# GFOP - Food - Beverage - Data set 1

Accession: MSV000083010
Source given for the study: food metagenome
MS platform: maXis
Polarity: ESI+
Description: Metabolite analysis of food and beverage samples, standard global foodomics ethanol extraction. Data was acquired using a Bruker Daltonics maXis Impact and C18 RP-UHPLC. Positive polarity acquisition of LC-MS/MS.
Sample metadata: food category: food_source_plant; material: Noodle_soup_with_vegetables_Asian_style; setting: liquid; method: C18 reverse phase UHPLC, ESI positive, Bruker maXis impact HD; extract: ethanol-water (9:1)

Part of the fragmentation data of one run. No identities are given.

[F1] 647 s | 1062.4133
89.0614:0.03
133.0863:0.13
177.1130:0.07
195.1228:0.04
239.1503:0.03
245.2255:0.06
263.2366:0.09
283.1753:0.04
289.2512:0.03
307.2635:1.00
308.2672:0.22
309.2771:0.10
327.1987:0.03
351.2896:0.03

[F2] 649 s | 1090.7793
89.0608:0.04
133.0866:0.10
177.1125:0.06
195.1228:0.05
239.1487:0.04
245.2271:0.07
263.2374:0.09
264.2406:0.03
283.1747:0.03
307.2634:1.00
308.2668:0.23
309.2766:0.09
327.1993:0.03
1090.7761:0.26

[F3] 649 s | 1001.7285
89.0602:0.04
109.1016:0.02
133.0862:0.11
177.1123:0.05
195.1228:0.04
239.1492:0.05
245.2262:0.06
263.2366:0.08
283.1768:0.03
307.2632:1.00
308.2673:0.22
309.2769:0.09
311.2948:0.02
1001.7180:0.12

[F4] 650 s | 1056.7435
89.0606:0.03
133.0856:0.13
177.1121:0.06
195.1223:0.05
239.1493:0.06
245.2281:0.06
263.2377:0.08
283.1762:0.04
283.2641:0.04
307.2632:1.00
308.2665:0.22
309.2773:0.09
351.2935:0.03
1054.7236:0.03

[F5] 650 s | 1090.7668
89.0608:0.04
133.0863:0.12
177.1136:0.06
195.1220:0.03
239.1479:0.05
245.2269:0.05
263.2378:0.08
283.1751:0.05
307.2637:1.00
308.2672:0.24
309.2758:0.10
351.2888:0.03
1087.7898:0.03
1090.7756:0.23

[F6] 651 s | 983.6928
133.0867:0.12
177.1126:0.06
195.1233:0.07
239.1484:0.06
245.2267:0.07
263.2377:0.09
307.2634:1.00
308.2668:0.22
309.2762:0.07
979.6981:0.08
980.2053:0.16
980.7037:0.14
981.2109:0.10
981.7100:0.06

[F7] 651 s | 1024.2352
89.0602:0.03
133.0860:0.08
177.1130:0.03
195.1227:0.04
239.1494:0.03
245.2257:0.06
263.2364:0.09
307.2636:1.00
308.2676:0.25
309.2747:0.08
1020.0333:0.03
1020.3705:0.06
1020.7051:0.06
1024.2330:0.36

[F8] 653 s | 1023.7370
133.0869:0.07
177.1138:0.04
195.1225:0.04
239.1492:0.03
245.2261:0.07
263.2366:0.09
307.2637:1.00
308.2671:0.23
309.2760:0.08
1019.7012:0.04
1020.0342:0.07
1020.3704:0.10
1020.7044:0.05
1023.7318:0.28

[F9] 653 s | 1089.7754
89.0596:0.03
133.0869:0.12
177.1123:0.06
195.1236:0.03
239.1482:0.05
245.2253:0.05
263.2379:0.09
283.1765:0.03
307.2635:1.00
308.2665:0.19
309.2760:0.09
351.2908:0.02
1087.7874:0.03
1089.7720:0.19

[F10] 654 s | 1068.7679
89.0615:0.04
133.0864:0.12
177.1119:0.05
195.1238:0.05
239.1478:0.05
245.2280:0.06
263.2369:0.09
307.2634:1.00
308.2660:0.22
309.2769:0.12
1064.7295:0.07
1065.0704:0.05
1067.2521:0.04
1068.7638:0.24

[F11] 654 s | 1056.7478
89.0611:0.04
133.0864:0.12
177.1128:0.06
195.1216:0.05
239.1483:0.06
245.2270:0.06
263.2374:0.08
283.1729:0.04
307.2634:1.00
308.2665:0.20
309.2768:0.08
327.2017:0.03
351.2897:0.03
1055.2433:0.03

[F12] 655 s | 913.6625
89.0608:0.05
133.0868:0.16
165.0916:0.06
177.1131:0.07
239.1503:0.05
245.2251:0.05
263.2374:0.07
283.1745:0.03
307.2627:1.00
308.2660:0.24
309.2763:0.11
311.2949:0.03
486.4310:0.03
913.6664:0.37

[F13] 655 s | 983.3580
133.0865:0.13
177.1124:0.05
195.1228:0.06
239.1496:0.05
245.2274:0.06
263.2361:0.11
307.2637:1.00
308.2672:0.20
309.2722:0.08
979.7032:0.13
980.2102:0.19
980.7083:0.18
981.2118:0.11
981.7112:0.08

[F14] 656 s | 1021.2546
89.0610:0.02
133.0863:0.09
177.1119:0.04
195.1227:0.03
239.1500:0.03
245.2257:0.05
263.2362:0.10
283.1747:0.02
289.2508:0.02
307.2634:1.00
308.2668:0.23
309.2761:0.08
351.2905:0.03
1019.7014:0.06

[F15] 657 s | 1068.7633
89.0611:0.04
133.0863:0.12
177.1112:0.06
195.1222:0.04
239.1512:0.04
245.2261:0.07
263.2360:0.08
283.1740:0.05
307.2635:1.00
308.2670:0.22
309.2772:0.13
1064.7247:0.06
1065.0667:0.06
1068.7621:0.27

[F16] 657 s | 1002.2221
89.0606:0.04
133.0870:0.09
177.1137:0.06
195.1243:0.03
239.1492:0.04
245.2266:0.05
263.2373:0.09
283.1744:0.03
307.2633:1.00
308.2668:0.21
309.2776:0.07
311.2964:0.03
351.2884:0.03
1002.2191:0.19

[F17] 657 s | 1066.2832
89.0607:0.04
133.0864:0.10
177.1121:0.04
195.1233:0.04
239.1483:0.05
245.2261:0.05
263.2373:0.10
307.2632:1.00
308.2669:0.22
309.2771:0.10
1063.7256:0.09
1064.0627:0.17
1064.4022:0.15
1064.7322:0.11

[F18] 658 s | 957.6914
89.0606:0.05
133.0863:0.15
165.0913:0.23
177.1123:0.05
191.1383:0.13
195.1237:0.06
245.2263:0.07
263.2359:0.12
307.2633:1.00
308.2667:0.21
309.2768:0.09
311.2935:0.05
532.4376:0.09
957.6910:0.34

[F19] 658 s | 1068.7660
89.0608:0.04
133.0871:0.14
177.1127:0.06
195.1229:0.05
239.1481:0.04
245.2272:0.05
263.2379:0.11
307.2631:1.00
308.2676:0.21
309.2780:0.12
1064.3984:0.04
1064.7314:0.06
1067.2534:0.05
1068.7614:0.28

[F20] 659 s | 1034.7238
89.0610:0.04
133.0865:0.13
177.1123:0.05
195.1244:0.03
239.1508:0.04
245.2270:0.05
263.2367:0.09
283.1756:0.03
307.2630:1.00
308.2671:0.19
309.2763:0.08
351.2902:0.03
1032.7324:0.05
1034.7166:0.13

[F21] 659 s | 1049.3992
133.0857:0.13
177.1128:0.06
191.1393:0.05
263.2366:0.11
283.1755:0.05
307.2629:1.00
308.2660:0.23
309.2731:0.07
1045.7474:0.08
1046.2427:0.10
1046.7498:0.19
1047.2550:0.17
1047.7542:0.12
1049.3860:0.12

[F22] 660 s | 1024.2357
89.0607:0.03
133.0870:0.09
177.1138:0.03
195.1233:0.03
245.2269:0.07
263.2379:0.11
307.2636:1.00
308.2674:0.24
309.2745:0.08
1020.0363:0.04
1020.3696:0.07
1020.7053:0.07
1021.0377:0.03
1024.2318:0.39

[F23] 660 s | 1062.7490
89.0605:0.04
133.0866:0.12
177.1106:0.08
195.1227:0.06
239.1499:0.05
245.2253:0.06
263.2362:0.09
283.1752:0.05
289.2532:0.03
307.2631:1.00
308.2667:0.20
309.2775:0.13
351.2896:0.04
1062.7644:0.04

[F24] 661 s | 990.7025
89.0604:0.04
95.0865:0.03
133.0870:0.11
177.1119:0.05
195.1237:0.04
239.1481:0.04
245.2259:0.06
263.2358:0.10
283.1735:0.03
307.2631:1.00
308.2671:0.21
309.2759:0.10
988.6940:0.03
990.6898:0.14

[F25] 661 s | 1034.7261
89.0607:0.04
133.0862:0.10
177.1123:0.05
195.1224:0.03
239.1509:0.04
245.2257:0.05
263.2374:0.09
283.1749:0.04
283.2614:0.03
307.2632:1.00
308.2663:0.19
309.2774:0.09
1032.7286:0.03
1034.7150:0.13

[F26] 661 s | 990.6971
89.0610:0.05
133.0854:0.10
165.0891:0.03
177.1117:0.05
195.1221:0.04
239.1507:0.05
245.2275:0.07
263.2370:0.12
283.1736:0.04
307.2632:1.00
308.2661:0.21
309.2759:0.08
311.2946:0.03
990.6869:0.17

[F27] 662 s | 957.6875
89.0617:0.05
133.0872:0.14
165.0910:0.25
177.1117:0.06
191.1396:0.14
195.1219:0.05
245.2255:0.08
263.2382:0.08
307.2632:1.00
308.2663:0.24
309.2755:0.10
311.2956:0.07
532.4385:0.10
957.6902:0.36

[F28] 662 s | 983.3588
133.0868:0.13
177.1108:0.05
195.1226:0.05
239.1496:0.07
245.2285:0.07
263.2377:0.11
307.2635:1.00
308.2665:0.25
309.2742:0.09
979.7015:0.15
980.2067:0.25
980.7083:0.22
981.2090:0.13
981.7111:0.10

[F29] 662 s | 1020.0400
89.0610:0.03
109.1017:0.02
133.0867:0.09
177.1133:0.04
195.1234:0.03
239.1500:0.03
245.2279:0.05
263.2357:0.09
289.2534:0.02
307.2633:1.00
308.2667:0.19
309.2772:0.07
351.2849:0.03
1020.0356:0.11

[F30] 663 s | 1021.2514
89.0606:0.03
95.0859:0.02
109.1017:0.02
133.0865:0.07
177.1126:0.03
195.1216:0.02
239.1486:0.02
245.2267:0.05
263.2369:0.10
307.2634:1.00
308.2667:0.21
309.2759:0.08
351.2874:0.04
1019.7043:0.07

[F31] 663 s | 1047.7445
89.0615:0.05
133.0862:0.11
177.1126:0.04
191.1385:0.04
239.1482:0.06
245.2262:0.05
263.2364:0.08
307.2637:1.00
308.2665:0.20
309.2758:0.09
1045.2404:0.04
1045.7448:0.11
1046.2435:0.13
1047.7524:0.11

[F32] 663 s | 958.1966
89.0607:0.05
133.0859:0.13
165.0916:0.23
177.1120:0.08
191.1389:0.07
239.1487:0.05
245.2279:0.08
263.2348:0.12
307.2634:1.00
308.2679:0.23
309.2768:0.13
311.2937:0.07
532.4384:0.10
958.1934:0.44

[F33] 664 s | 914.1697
89.0609:0.06
109.1005:0.03
133.0867:0.12
165.0922:0.05
177.1117:0.09
195.1220:0.06
245.2257:0.06
263.2377:0.10
307.2633:1.00
308.2662:0.22
309.2783:0.07
912.2811:0.04
912.6240:0.03
914.1677:0.51

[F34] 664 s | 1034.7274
89.0603:0.03
133.0865:0.12
177.1115:0.04
195.1233:0.05
239.1483:0.07
245.2272:0.06
263.2374:0.12
283.2635:0.03
307.2631:1.00
308.2659:0.21
309.2764:0.09
1031.7238:0.03
1032.7323:0.05
1034.7183:0.15

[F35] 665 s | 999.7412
89.0605:0.03
133.0870:0.10
177.1115:0.05
195.1213:0.03
239.1486:0.04
245.2271:0.04
263.2373:0.11
264.2403:0.03
283.1748:0.03
289.2544:0.03
307.2635:1.00
308.2669:0.23
309.2773:0.09
996.2122:0.02

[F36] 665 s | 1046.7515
89.0607:0.04
133.0866:0.13
165.0905:0.04
177.1131:0.06
239.1481:0.05
245.2279:0.08
263.2365:0.12
283.2641:0.04
307.2631:1.00
308.2671:0.24
309.2763:0.09
1044.7332:0.04
1045.2368:0.04
1046.7524:0.20

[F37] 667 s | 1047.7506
133.0865:0.12
177.1114:0.05
191.1386:0.05
195.1232:0.04
239.1483:0.05
245.2258:0.06
263.2362:0.10
307.2632:1.00
308.2670:0.22
309.2770:0.10
1045.2391:0.05
1045.7441:0.12
1046.2415:0.13
1047.7527:0.13

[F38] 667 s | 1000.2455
89.0608:0.04
133.0872:0.10
165.0919:0.03
177.1129:0.06
195.1224:0.03
239.1483:0.03
245.2269:0.06
263.2372:0.11
264.2371:0.03
283.1753:0.03
307.2631:1.00
308.2666:0.22
309.2752:0.09
351.2897:0.03

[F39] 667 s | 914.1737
89.0611:0.07
109.1012:0.04
133.0862:0.15
165.0917:0.05
177.1110:0.06
245.2275:0.06
263.2381:0.11
307.2635:1.00
308.2681:0.23
309.2730:0.07
486.4315:0.05
912.2836:0.04
912.6385:0.06
914.1660:0.58

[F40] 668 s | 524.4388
88.0766:0.04
137.0947:0.02
148.0963:0.04
165.0913:1.00
166.0949:0.11
191.1393:0.90
192.1428:0.10
205.1229:0.04
522.5973:0.02

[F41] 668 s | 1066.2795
89.0600:0.05
133.0848:0.09
177.1110:0.06
239.1486:0.05
245.2272:0.05
263.2369:0.10
283.1755:0.05
307.2630:1.00
308.2675:0.23
309.2765:0.11
1063.7278:0.10
1064.0581:0.13
1064.3979:0.16
1064.7338:0.10

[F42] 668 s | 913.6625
89.0607:0.04
133.0869:0.11
165.0918:0.03
177.1102:0.04
195.1229:0.04
245.2257:0.05
263.2376:0.10
283.2633:0.04
307.2625:1.00
308.2664:0.18
309.2762:0.07
486.4327:0.04
525.2893:0.03
913.6622:0.48

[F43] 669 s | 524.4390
88.0770:0.05
137.0975:0.03
148.0965:0.03
165.0913:1.00
166.0947:0.09
191.1393:0.98
192.1427:0.10
205.1210:0.03
522.5948:0.03

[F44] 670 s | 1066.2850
133.0867:0.13
177.1126:0.04
195.1228:0.05
239.1507:0.05
245.2266:0.05
263.2370:0.11
283.1766:0.04
307.2638:1.00
308.2663:0.21
309.2771:0.14
1063.7332:0.08
1064.0615:0.14
1064.3976:0.13
1064.7347:0.11

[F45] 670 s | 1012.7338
133.0867:0.11
177.1131:0.05
195.1237:0.04
239.1480:0.04
245.2296:0.06
263.2368:0.09
283.1746:0.03
289.2542:0.03
307.2632:1.00
308.2661:0.23
309.2749:0.07
351.2932:0.03
1010.7120:0.05
1011.2239:0.05

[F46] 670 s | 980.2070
89.0604:0.06
133.0858:0.11
165.0906:0.07
177.1112:0.06
191.1382:0.05
195.1221:0.06
245.2271:0.05
263.2365:0.12
307.2635:1.00
308.2674:0.20
309.2780:0.12
976.3442:0.08
976.6726:0.07
980.2075:0.22

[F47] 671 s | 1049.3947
133.0856:0.14
177.1117:0.08
191.1397:0.08
245.2273:0.09
263.2369:0.09
307.2631:1.00
308.2666:0.22
309.2782:0.10
1045.7451:0.13
1046.2477:0.20
1046.7506:0.33
1047.2499:0.31
1047.7572:0.16
1049.3854:0.16

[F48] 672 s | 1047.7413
133.0869:0.13
165.0903:0.04
177.1123:0.06
191.1381:0.05
195.1217:0.06
239.1491:0.05
245.2281:0.06
263.2368:0.10
307.2629:1.00
308.2667:0.23
309.2793:0.12
1044.7205:0.05
1045.7390:0.15
1047.7540:0.18

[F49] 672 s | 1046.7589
89.0609:0.05
133.0865:0.08
177.1122:0.05
191.1396:0.05
239.1498:0.06
245.2262:0.06
263.2377:0.11
283.1740:0.04
307.2635:1.00
308.2669:0.25
309.2769:0.10
1044.7278:0.05
1045.2333:0.05
1046.7487:0.22

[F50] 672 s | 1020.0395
109.1023:0.02
133.0863:0.09
177.1121:0.04
195.1225:0.03
239.1504:0.03
245.2250:0.07
263.2376:0.11
283.1769:0.03
289.2516:0.02
307.2631:1.00
308.2668:0.22
309.2750:0.08
351.2935:0.02
1020.0362:0.12

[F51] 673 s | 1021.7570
89.0612:0.04
133.0862:0.07
177.1122:0.03
195.1212:0.04
239.1507:0.02
245.2267:0.06
263.2365:0.09
307.2625:1.00
308.2665:0.23
309.2787:0.09
351.2887:0.03
865.6371:0.02
1019.7007:0.11
1020.0372:0.15

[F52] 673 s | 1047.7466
133.0876:0.09
177.1119:0.07
191.1379:0.06
245.2262:0.07
263.2372:0.11
283.1742:0.05
307.2627:1.00
308.2668:0.23
309.2747:0.10
335.2949:0.05
1045.2412:0.06
1045.7413:0.18
1046.2433:0.20
1047.7550:0.18

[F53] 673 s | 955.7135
133.0851:0.12
165.0911:0.62
166.0937:0.10
177.1132:0.07
191.1398:0.51
192.1426:0.06
245.2263:0.06
263.2362:0.12
307.2625:1.00
308.2679:0.29
309.2776:0.09
532.4377:0.07
951.6918:0.07
952.1927:0.08

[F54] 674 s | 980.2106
133.0850:0.10
165.0904:0.09
177.1132:0.06
195.1227:0.06
239.1497:0.05
245.2264:0.07
263.2366:0.09
307.2629:1.00
308.2670:0.25
309.2767:0.09
311.2924:0.05
976.3558:0.07
976.6817:0.08
980.2062:0.21

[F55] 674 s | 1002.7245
89.0610:0.05
133.0856:0.09
137.1323:0.02
165.0916:0.02
177.1125:0.03
195.1234:0.03
245.2274:0.04
263.2375:0.11
307.2632:1.00
308.2666:0.20
309.2772:0.08
351.2892:0.02
1001.2181:0.03
1002.7234:0.33

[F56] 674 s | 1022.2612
133.0856:0.06
177.1117:0.03
195.1238:0.03
239.1506:0.04
245.2263:0.06
263.2376:0.09
307.2635:1.00
308.2663:0.23
309.2764:0.07
1018.7156:0.03
1019.7048:0.09
1020.0333:0.15
1020.3709:0.15
1020.7047:0.12

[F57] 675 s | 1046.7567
133.0862:0.09
177.1135:0.06
191.1389:0.05
195.1233:0.04
239.1491:0.06
245.2273:0.06
263.2364:0.09
307.2631:1.00
308.2675:0.24
309.2774:0.11
351.2906:0.04
1044.7363:0.06
1045.2358:0.06
1046.7521:0.25

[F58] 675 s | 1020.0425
89.0613:0.03
95.0853:0.02
133.0869:0.07
177.1120:0.03
195.1219:0.03
239.1483:0.04
245.2269:0.05
263.2369:0.10
289.2569:0.03
307.2635:1.00
308.2675:0.21
309.2732:0.07
327.2007:0.02
1020.0410:0.13

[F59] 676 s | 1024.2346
133.0875:0.08
165.0909:0.04
177.1125:0.04
245.2276:0.06
263.2377:0.10
283.2633:0.04
307.2639:1.00
308.2669:0.23
309.2780:0.10
1020.0350:0.07
1020.3699:0.11
1020.7028:0.15
1021.0433:0.07
1024.2338:0.43

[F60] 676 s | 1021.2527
133.0859:0.08
165.0903:0.03
177.1132:0.04
195.1235:0.03
239.1490:0.03
245.2278:0.06
263.2379:0.10
264.2422:0.03
283.1767:0.02
307.2635:1.00
308.2659:0.20
309.2753:0.06
351.2902:0.03
1019.7060:0.11
